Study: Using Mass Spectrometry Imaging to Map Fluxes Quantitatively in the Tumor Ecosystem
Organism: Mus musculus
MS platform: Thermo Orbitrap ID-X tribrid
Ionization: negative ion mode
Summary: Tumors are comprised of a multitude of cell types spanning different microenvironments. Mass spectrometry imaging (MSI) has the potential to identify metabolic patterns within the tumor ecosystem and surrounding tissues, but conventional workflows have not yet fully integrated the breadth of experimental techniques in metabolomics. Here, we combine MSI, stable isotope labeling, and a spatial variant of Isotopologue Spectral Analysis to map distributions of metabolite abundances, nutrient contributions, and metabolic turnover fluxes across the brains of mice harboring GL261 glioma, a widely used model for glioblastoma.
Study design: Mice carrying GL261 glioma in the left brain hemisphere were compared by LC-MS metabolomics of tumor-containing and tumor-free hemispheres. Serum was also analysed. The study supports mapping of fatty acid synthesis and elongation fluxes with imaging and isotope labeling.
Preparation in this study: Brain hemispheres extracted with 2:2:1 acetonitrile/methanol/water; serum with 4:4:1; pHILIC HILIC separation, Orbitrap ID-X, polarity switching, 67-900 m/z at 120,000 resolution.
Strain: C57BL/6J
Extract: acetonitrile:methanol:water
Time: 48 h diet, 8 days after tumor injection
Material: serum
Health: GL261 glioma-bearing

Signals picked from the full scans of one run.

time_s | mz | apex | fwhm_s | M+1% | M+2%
502 | 276.148 | 3.1e3 | 11 | - | -
502 | 80.965 | 3.0e3 | 13 | - | -
505 | 86.975 | 7.9e4 | 37 | - | -
505 | 94.991 | 3.1e4 | 19 | - | -
505 | 372.891 | 1.5e4 | 41 | - | -
505 | 350.935 | 8.5e3 | 17 | - | -
505 | 160.931 | 7.5e3 | 13 | - | -
505 | 548.855 | 6.6e3 | 17 | - | -
505 | 174.949 | 5.6e3 | 9 | - | -
505 | 751.835 | 5.2e3 | 13 | - | -
505 | 142.921 | 4.3e3 | 13 | - | -
505 | 203.939 | 4.1e3 | 28 | - | -
505 | 256.947 | 3.9e3 | 32 | - | -
505 | 156.938 | 3.2e3 | 21 | - | -
505 | 774.799 | 2.9e3 | 17 | - | -
505 | 160.933 | 2.8e3 | 13 | - | -
507 | 175.960 | 2.7e4 | 57 | - | -
507 | 214.937 | 2.4e4 | 81 | 8 | -
507 | 214.939 | 1.4e4 | 59 | 14 | -
507 | 203.937 | 5.3e3 | 28 | - | -
507 | 272.919 | 4.7e3 | 19 | - | -
507 | 890.788 | 4.0e3 | 13 | - | -
507 | 627.341 | 3.5e3 | 15 | - | -
507 | 215.937 | 2.9e3 | 57 | - | -
509 | 702.851 | 5.4e4 | 39 | 7 | -
509 | 156.943 | 2.6e4 | 11 | - | -
509 | 138.936 | 1.2e4 | 52 | - | -
509 | 350.909 | 1.0e4 | 32 | - | -
509 | 156.942 | 9.7e3 | 13 | - | -
509 | 802.806 | 9.6e3 | 35 | - | -
509 | 731.878 | 6.3e3 | 46 | - | -
509 | 878.815 | 5.1e3 | 22 | - | -
509 | 831.833 | 5.1e3 | 41 | - | -
509 | 814.780 | 4.6e3 | 44 | - | -
509 | 350.906 | 4.0e3 | 28 | - | -
509 | 273.923 | 3.2e3 | 17 | - | -
509 | 526.905 | 3.1e3 | 11 | - | -
509 | 889.803 | 2.7e3 | 17 | - | -
509 | 220.918 | 2.7e3 | 11 | - | -
511 | 726.797 | 4.6e4 | 59 | 9 | -
